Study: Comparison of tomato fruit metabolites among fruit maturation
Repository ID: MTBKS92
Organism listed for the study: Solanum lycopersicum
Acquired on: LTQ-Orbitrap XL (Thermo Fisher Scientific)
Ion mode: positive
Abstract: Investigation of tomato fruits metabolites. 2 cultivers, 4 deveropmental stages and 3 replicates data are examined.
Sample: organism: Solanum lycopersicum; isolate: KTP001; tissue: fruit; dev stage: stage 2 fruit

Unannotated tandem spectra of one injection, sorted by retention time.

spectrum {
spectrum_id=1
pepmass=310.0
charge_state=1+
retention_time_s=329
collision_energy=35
- (309.9 624)
- (292.0 134)
- (281.9 999)
- (267.9 369)
- (247.0 49)
- (245.9 317)
- (243.9 175)
- (203.8 104)
- (201.9 47)
- (114.0 54)
}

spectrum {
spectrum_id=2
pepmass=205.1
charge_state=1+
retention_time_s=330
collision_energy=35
- (187.9 999)
}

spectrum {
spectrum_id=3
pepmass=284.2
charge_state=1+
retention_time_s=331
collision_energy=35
- (284.0 38)
- (266.1 999)
- (141.9 407)
- (124.0 65)
}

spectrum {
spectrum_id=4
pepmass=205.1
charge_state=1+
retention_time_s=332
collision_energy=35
- (188.0 999)
}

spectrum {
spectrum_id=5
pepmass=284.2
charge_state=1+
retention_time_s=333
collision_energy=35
- (283.9 33)
- (266.1 999)
- (142.0 425)
- (123.9 66)
}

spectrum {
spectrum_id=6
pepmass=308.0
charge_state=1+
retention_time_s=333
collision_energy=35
- (308.0 710)
- (290.0 121)
- (279.9 999)
- (265.9 461)
- (245.0 104)
- (243.9 546)
- (209.0 66)
- (208.0 57)
- (201.9 170)
- (179.0 75)
}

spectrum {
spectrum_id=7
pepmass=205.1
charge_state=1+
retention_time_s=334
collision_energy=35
- (188.0 999)
}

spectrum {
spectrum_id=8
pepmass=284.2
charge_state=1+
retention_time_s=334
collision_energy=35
- (284.0 32)
- (266.1 999)
- (142.0 425)
- (124.0 73)
}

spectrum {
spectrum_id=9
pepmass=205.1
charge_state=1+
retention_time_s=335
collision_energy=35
- (188.1 999)
}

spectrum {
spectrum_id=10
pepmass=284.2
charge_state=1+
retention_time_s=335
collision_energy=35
- (284.0 33)
- (266.1 999)
- (141.9 407)
- (123.9 65)
}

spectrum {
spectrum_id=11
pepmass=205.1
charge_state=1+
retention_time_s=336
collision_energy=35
- (189.0 999)
- (188.3 56)
}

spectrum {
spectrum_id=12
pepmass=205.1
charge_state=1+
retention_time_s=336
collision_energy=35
- (187.9 999)
}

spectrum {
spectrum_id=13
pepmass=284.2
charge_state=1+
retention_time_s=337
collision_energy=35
- (284.0 25)
- (266.1 999)
- (142.0 379)
- (123.9 61)
}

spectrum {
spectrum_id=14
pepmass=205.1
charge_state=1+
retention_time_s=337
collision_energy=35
- (188.9 999)
}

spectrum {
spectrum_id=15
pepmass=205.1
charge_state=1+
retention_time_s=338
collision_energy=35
- (187.9 999)
}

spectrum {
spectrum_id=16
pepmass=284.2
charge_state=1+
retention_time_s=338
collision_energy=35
- (284.0 24)
- (266.1 999)
- (142.0 337)
- (124.0 61)
}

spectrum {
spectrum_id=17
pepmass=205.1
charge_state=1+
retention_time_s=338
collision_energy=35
- (188.9 999)
}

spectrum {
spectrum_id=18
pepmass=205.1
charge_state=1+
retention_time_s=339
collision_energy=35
- (188.0 999)
}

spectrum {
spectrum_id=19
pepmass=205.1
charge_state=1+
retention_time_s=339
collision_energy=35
- (188.9 999)
}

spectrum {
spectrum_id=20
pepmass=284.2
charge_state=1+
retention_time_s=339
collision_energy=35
- (284.0 21)
- (266.1 999)
- (142.0 281)
- (123.9 40)
}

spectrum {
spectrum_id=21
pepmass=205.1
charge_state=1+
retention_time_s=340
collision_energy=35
- (187.9 999)
}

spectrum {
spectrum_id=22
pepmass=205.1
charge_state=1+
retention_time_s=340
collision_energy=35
- (188.9 999)
}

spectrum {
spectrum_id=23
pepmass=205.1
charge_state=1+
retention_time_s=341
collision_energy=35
- (188.0 999)
}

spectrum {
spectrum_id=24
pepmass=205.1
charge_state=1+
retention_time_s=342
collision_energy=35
- (188.9 999)
}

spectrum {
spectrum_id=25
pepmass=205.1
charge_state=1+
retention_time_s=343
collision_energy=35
- (188.0 999)
}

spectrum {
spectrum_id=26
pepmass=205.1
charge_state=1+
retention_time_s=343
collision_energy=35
- (188.9 999)
- (187.9 28)
}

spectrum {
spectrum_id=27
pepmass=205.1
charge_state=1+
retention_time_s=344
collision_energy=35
- (187.9 999)
}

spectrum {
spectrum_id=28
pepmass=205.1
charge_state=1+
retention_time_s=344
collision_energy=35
- (188.9 999)
}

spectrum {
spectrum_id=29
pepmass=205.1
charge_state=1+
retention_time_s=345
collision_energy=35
- (188.0 999)
}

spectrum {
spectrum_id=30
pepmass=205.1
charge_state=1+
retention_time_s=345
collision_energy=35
- (188.9 999)
}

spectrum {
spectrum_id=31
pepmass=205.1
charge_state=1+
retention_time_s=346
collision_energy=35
- (188.0 999)
}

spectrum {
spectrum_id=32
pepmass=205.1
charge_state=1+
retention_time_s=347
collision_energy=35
- (188.9 999)
- (188.3 109)
}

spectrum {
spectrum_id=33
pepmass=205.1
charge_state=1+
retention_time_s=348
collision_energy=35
- (187.9 999)
}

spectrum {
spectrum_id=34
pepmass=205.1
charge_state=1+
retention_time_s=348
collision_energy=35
- (189.0 999)
}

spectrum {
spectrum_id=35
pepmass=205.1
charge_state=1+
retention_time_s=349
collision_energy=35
- (188.0 999)
}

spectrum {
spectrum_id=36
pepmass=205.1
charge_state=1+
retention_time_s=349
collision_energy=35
- (188.9 999)
}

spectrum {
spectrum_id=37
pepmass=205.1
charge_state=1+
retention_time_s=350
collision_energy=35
- (188.0 999)
}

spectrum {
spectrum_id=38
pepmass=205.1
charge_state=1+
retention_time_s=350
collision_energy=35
- (188.9 999)
}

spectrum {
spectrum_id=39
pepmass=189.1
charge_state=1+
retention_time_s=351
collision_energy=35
- (189.0 895)
- (171.0 41)
- (146.9 999)
- (146.2 377)
- (145.1 132)
- (144.2 22)
}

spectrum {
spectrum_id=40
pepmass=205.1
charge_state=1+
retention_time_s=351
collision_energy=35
- (188.0 999)
}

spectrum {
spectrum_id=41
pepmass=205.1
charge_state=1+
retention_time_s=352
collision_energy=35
- (188.9 999)
- (188.3 92)
}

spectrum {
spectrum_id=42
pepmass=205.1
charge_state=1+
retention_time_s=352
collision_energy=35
- (188.0 999)
}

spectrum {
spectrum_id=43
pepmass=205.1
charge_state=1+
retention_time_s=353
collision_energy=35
- (188.9 999)
}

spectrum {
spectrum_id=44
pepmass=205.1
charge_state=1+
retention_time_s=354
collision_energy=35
- (188.0 999)
}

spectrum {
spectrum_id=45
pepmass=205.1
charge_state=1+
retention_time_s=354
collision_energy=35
- (188.9 999)
}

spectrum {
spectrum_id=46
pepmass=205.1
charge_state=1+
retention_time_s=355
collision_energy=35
- (188.0 999)
}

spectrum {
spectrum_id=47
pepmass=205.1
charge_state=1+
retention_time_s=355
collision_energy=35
- (188.9 999)
}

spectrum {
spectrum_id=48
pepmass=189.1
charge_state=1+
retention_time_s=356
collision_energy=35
- (188.9 732)
- (171.0 37)
- (147.0 999)
- (146.0 235)
- (145.0 105)
}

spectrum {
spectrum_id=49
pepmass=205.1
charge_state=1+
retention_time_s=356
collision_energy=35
- (187.9 999)
}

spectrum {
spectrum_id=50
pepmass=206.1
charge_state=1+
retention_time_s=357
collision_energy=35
- (188.9 999)
- (188.3 82)
}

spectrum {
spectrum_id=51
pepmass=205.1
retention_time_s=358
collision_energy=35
- (188.0 999)
}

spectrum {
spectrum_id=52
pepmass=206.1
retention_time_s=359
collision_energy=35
- (188.9 999)
}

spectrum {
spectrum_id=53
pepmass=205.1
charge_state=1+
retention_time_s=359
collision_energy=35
- (188.1 999)
}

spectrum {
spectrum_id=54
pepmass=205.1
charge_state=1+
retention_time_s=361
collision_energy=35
- (188.0 999)
}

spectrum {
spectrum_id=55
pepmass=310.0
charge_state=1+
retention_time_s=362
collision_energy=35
- (309.9 697)
- (292.0 98)
- (281.9 999)
- (267.9 384)
- (246.9 53)
- (246.0 318)
- (244.0 235)
- (203.9 76)
- (201.9 52)
- (113.9 61)
}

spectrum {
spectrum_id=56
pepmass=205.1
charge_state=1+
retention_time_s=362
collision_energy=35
- (188.0 999)
}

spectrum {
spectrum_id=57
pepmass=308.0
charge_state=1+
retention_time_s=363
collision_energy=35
- (308.0 692)
- (290.0 72)
- (280.0 999)
- (265.9 445)
- (244.9 100)
- (243.9 596)
- (209.1 68)
- (207.9 37)
- (201.9 184)
- (179.0 70)
}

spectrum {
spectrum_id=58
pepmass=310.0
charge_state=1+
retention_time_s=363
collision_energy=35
- (309.9 593)
- (292.2 44)
- (281.9 999)
- (267.8 385)
- (247.0 39)
- (245.9 334)
- (244.0 155)
- (204.0 80)
- (201.8 67)
- (113.9 55)
}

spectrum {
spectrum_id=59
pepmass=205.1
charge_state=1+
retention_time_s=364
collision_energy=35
- (188.0 999)
}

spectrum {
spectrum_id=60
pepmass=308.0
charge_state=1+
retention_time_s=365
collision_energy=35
- (308.0 621)
- (290.1 79)
- (279.9 999)
- (265.8 412)
- (244.9 96)
- (243.9 638)
- (209.0 62)
- (208.1 62)
- (201.9 137)
- (179.0 92)
}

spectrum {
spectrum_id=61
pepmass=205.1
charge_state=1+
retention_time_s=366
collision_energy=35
- (188.0 999)
}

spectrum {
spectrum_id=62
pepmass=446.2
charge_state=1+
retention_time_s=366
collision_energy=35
- (428.3 25)
- (284.1 999)
- (266.2 71)
}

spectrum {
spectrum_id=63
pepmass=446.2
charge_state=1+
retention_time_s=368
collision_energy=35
- (428.3 25)
- (284.1 999)
- (266.2 73)
}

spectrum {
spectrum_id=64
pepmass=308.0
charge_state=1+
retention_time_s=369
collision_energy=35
- (307.9 690)
- (290.9 52)
- (289.9 121)
- (279.9 999)
- (265.8 386)
- (245.0 101)
- (243.9 506)
- (209.1 52)
- (201.9 164)
- (179.1 66)
}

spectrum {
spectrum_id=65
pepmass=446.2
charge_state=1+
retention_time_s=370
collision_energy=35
- (428.2 29)
- (284.1 999)
- (266.1 73)
}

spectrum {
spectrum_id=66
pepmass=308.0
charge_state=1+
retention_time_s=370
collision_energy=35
- (307.9 679)
- (291.0 66)
- (290.0 90)
- (279.9 999)
- (266.0 419)
- (245.0 96)
- (243.9 524)
- (208.0 45)
- (201.8 178)
- (179.0 87)
}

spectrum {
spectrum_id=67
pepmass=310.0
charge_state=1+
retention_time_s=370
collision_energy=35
- (310.0 573)
- (292.1 75)
- (281.9 999)
- (267.9 350)
- (247.0 59)
- (246.0 347)
- (243.9 170)
- (203.9 84)
- (201.8 67)
- (114.0 68)
}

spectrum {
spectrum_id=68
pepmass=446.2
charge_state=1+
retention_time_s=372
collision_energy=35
- (428.2 28)
- (284.1 999)
- (266.1 73)
}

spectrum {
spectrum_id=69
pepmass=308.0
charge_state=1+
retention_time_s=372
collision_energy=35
- (307.9 609)
- (290.1 80)
- (279.9 999)
- (265.8 395)
- (244.9 83)
- (243.9 590)
- (209.0 44)
- (208.0 50)
- (202.0 160)
- (178.9 59)
}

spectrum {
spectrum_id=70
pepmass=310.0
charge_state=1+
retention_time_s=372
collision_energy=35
- (309.9 689)
- (292.1 104)
- (281.9 999)
- (267.8 438)
- (247.0 39)
- (246.0 336)
- (244.0 174)
- (203.8 94)
- (201.9 50)
- (113.8 68)
}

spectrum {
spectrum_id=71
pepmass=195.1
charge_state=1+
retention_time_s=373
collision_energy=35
- (195.0 999)
- (177.1 31)
- (167.1 11)
- (137.0 6)
- (133.1 10)
}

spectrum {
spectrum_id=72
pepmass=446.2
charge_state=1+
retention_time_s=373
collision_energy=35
- (428.2 25)
- (284.1 999)
- (266.2 73)
}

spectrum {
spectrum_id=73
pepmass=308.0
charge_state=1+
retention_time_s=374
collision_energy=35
- (308.0 746)
- (289.9 102)
- (279.9 999)
- (265.8 444)
- (245.0 138)
- (243.9 629)
- (209.0 62)
- (208.0 51)
- (201.9 150)
- (179.0 72)
}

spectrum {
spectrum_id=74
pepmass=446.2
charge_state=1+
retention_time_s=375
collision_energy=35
- (428.2 26)
- (284.1 999)
- (266.1 76)
}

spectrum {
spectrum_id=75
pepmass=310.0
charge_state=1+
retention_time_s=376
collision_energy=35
- (309.9 648)
- (292.0 87)
- (282.0 999)
- (267.9 427)
- (245.8 368)
- (244.0 159)
- (208.0 50)
- (203.9 67)
- (201.9 60)
- (113.8 56)
}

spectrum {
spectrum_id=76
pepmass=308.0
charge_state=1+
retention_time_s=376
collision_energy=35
- (307.9 630)
- (291.0 51)
- (290.1 84)
- (279.9 999)
- (265.9 360)
- (245.0 106)
- (243.9 637)
- (208.9 48)
- (201.9 159)
- (179.0 93)
}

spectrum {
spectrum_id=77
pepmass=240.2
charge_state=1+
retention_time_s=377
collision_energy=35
- (222.0 999)
}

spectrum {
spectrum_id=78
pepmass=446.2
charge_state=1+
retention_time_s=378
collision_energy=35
- (428.1 28)
- (284.1 999)
- (266.1 71)
}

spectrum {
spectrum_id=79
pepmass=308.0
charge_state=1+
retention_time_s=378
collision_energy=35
- (307.9 771)
- (291.1 56)
- (290.1 111)
- (279.9 999)
- (265.9 450)
- (245.0 139)
- (243.9 646)
- (209.0 65)
- (201.9 167)
- (179.0 65)
}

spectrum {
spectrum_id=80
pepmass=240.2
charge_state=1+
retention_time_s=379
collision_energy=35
- (222.1 999)
}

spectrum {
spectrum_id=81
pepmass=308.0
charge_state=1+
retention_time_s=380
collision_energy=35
- (308.0 686)
- (290.1 141)
- (279.9 999)
- (265.8 367)
- (245.0 99)
- (243.9 610)
- (209.1 54)
- (207.9 45)
- (201.9 175)
- (178.9 83)
}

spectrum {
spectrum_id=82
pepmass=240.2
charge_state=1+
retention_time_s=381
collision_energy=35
- (222.1 999)
}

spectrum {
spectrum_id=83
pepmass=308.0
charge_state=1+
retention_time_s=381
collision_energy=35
- (307.9 727)
- (290.1 85)
- (279.9 999)
- (265.9 409)
- (244.9 102)
- (243.9 591)
- (209.0 51)
- (208.1 50)
- (201.9 173)
- (178.8 69)
}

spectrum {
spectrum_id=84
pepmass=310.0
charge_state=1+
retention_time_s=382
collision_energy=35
- (310.0 759)
- (292.0 116)
- (281.9 999)
- (267.9 426)
- (247.0 41)
- (246.0 387)
- (244.0 147)
- (203.9 88)
- (201.8 57)
- (113.9 60)
}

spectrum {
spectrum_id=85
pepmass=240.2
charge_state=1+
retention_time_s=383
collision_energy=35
- (222.1 999)
}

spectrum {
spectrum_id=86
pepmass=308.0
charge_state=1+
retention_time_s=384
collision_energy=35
- (308.1 774)
- (291.1 80)
- (290.0 143)
- (280.0 999)
- (265.9 416)
- (245.0 126)
- (243.9 734)
- (208.1 62)
- (202.0 180)
- (178.9 78)
}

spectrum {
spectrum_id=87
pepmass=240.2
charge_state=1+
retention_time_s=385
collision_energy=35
- (222.0 999)
- (195.1 22)
}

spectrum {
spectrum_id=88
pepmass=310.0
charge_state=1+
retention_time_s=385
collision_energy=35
- (309.9 688)
- (292.0 80)
- (281.9 999)
- (267.9 397)
- (245.9 316)
- (244.0 177)
- (208.0 48)
- (203.9 119)
- (201.9 47)
- (113.9 49)
}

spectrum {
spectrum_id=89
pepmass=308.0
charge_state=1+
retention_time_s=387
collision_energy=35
- (308.0 588)
- (290.0 106)
- (279.9 999)
- (265.9 432)
- (245.1 86)
- (243.9 570)
- (209.0 49)
- (208.0 46)
- (201.9 166)
- (178.9 80)
}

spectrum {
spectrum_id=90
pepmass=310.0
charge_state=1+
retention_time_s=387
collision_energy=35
- (309.9 641)
- (292.1 76)
- (281.9 999)
- (267.9 364)
- (247.1 61)
- (245.9 391)
- (243.9 172)
- (209.0 41)
- (203.9 84)
- (113.9 68)
}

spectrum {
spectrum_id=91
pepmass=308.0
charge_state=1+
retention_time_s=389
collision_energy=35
- (308.0 688)
- (291.0 47)
- (290.0 69)
- (280.0 999)
- (265.9 413)
- (245.0 112)
- (243.9 618)
- (209.0 66)
- (201.9 138)
- (178.9 74)
}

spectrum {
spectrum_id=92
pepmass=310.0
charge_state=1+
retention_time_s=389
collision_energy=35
- (309.9 653)
- (292.0 82)
- (282.0 999)
- (267.9 365)
- (247.0 50)
- (246.0 386)
- (244.0 156)
- (203.9 76)
- (201.9 62)
- (114.0 60)
}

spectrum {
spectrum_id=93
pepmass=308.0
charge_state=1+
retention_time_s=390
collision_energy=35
- (307.9 727)
- (290.1 119)
- (279.9 999)
- (265.9 429)
- (245.0 101)
- (243.9 489)
- (209.1 54)
- (208.0 42)
- (201.9 163)
- (178.9 79)
}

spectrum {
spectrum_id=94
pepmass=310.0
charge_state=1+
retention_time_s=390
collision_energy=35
- (310.0 618)
- (292.0 80)
- (281.9 999)
- (267.9 368)
- (247.0 70)
- (245.9 356)
- (245.3 61)
- (244.0 187)
- (203.8 93)
- (113.8 56)
}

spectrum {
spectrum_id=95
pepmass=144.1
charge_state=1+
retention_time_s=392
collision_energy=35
- (143.9 999)
- (126.0 9)
}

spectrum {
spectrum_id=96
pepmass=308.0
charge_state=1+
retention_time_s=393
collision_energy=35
- (308.0 718)
- (290.0 121)
- (279.9 999)
- (265.8 360)
- (245.0 103)
- (243.9 622)
- (209.1 47)
- (208.0 46)
- (201.8 182)
- (178.9 69)
}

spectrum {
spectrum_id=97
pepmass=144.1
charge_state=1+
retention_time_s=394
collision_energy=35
- (143.9 999)
- (126.0 5)
}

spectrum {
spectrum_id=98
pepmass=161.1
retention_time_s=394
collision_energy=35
- (143.9 999)
}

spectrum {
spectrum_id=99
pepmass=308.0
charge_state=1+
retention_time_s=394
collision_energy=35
- (307.9 622)
- (290.9 43)
- (290.0 98)
- (279.9 999)
- (265.9 356)
- (245.1 78)
- (243.9 444)
- (208.0 48)
- (201.9 153)
- (179.0 64)
}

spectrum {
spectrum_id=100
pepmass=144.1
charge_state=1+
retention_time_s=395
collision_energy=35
- (143.9 999)
}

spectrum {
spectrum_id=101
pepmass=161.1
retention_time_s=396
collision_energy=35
- (143.9 999)
}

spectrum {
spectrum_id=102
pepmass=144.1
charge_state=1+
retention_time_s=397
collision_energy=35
- (143.9 999)
}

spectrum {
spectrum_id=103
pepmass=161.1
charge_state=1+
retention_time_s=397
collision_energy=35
- (143.9 999)
}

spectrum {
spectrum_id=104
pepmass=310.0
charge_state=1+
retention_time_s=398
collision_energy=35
- (310.0 598)
- (292.0 86)
- (281.9 999)
- (267.8 373)
- (247.1 54)
- (245.9 293)
- (244.0 163)
- (203.9 113)
- (201.9 56)
- (113.9 49)
}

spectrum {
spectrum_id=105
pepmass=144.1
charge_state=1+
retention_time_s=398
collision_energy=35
- (143.9 999)
}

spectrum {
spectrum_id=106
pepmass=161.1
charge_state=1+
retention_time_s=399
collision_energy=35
- (143.9 999)
}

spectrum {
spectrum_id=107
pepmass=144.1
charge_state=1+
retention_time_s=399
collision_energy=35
- (127.0 999)
- (100.0 20)
- (98.8 128)
- (97.0 22)
- (84.9 40)
}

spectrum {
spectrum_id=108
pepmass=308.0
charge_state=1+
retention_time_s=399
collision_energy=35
- (307.9 635)
- (291.0 52)
- (290.0 92)
- (279.9 999)
- (265.9 456)
- (244.9 113)
- (244.0 573)
- (209.0 72)
- (201.9 181)
- (179.0 49)
}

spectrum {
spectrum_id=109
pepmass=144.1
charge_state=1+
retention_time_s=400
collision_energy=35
- (143.9 999)
}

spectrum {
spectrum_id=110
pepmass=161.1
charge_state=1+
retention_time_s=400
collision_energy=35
- (143.9 999)
}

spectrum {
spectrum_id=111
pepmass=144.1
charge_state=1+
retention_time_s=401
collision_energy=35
- (144.0 999)
}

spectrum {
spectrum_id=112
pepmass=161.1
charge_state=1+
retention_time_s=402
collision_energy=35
- (143.9 999)
}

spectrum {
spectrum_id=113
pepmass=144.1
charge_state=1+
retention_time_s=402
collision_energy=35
- (126.9 999)
- (98.9 95)
- (96.9 32)
- (84.8 52)
}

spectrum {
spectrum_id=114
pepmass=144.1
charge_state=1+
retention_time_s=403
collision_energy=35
- (143.9 999)
}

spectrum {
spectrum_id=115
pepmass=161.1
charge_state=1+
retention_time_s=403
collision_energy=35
- (143.9 999)
}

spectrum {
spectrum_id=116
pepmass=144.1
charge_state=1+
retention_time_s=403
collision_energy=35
- (126.9 999)
- (98.8 105)
- (96.9 38)
- (84.9 44)
}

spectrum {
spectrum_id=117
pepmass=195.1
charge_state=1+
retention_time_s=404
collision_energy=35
- (195.0 999)
- (177.0 25)
- (167.0 10)
- (133.0 9)
}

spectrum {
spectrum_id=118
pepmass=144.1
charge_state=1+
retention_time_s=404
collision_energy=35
- (143.9 999)
}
